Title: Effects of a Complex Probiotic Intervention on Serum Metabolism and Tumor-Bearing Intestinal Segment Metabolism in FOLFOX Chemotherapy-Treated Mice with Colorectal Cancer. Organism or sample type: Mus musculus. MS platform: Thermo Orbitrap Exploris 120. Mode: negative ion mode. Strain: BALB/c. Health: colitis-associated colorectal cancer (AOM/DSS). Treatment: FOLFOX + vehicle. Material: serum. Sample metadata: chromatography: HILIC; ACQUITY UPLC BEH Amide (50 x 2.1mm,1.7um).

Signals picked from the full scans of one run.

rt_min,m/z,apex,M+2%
1.81,640.333,4.3e5,-
1.81,796.367,4.2e5,-
1.81,636.259,4.1e5,-
1.81,262.092,3.7e5,-
1.81,428.227,3.6e5,-
1.81,643.308,3.5e5,-
1.81,614.275,2.8e5,-
1.81,924.565,2.5e5,-
1.81,646.368,2.3e5,-
1.81,607.378,1.8e5,-
1.81,488.089,1.6e5,-
1.82,433.234,2.2e6,-
1.82,1081.688,1.8e6,43
1.82,1077.655,1.6e6,-
1.82,1079.667,1.5e6,-
1.82,544.315,1.2e6,40
1.82,506.323,8.9e5,-
1.82,1105.738,8.6e5,-
1.82,664.378,8.4e5,-
1.82,514.305,5.7e5,33
1.82,97.040,5.7e5,-
1.82,248.092,5.2e5,-
1.82,131.071,4.8e5,-
1.82,888.594,4.6e5,-
1.82,664.452,3.8e5,-
1.82,459.250,3.0e5,-
1.82,192.049,2.6e5,-
1.82,652.453,2.6e5,-
1.82,656.307,2.5e5,-
1.82,116.972,2.4e5,-
1.82,889.697,2.3e5,-
1.82,638.322,2.2e5,-
1.82,638.401,2.2e5,-
1.82,659.281,2.1e5,-
1.82,642.333,1.6e5,-
1.83,257.011,1.2e6,-
1.83,538.350,1.2e6,-
1.83,1101.711,1.1e6,-
1.83,491.226,9.0e5,-
1.83,1075.632,7.8e5,-
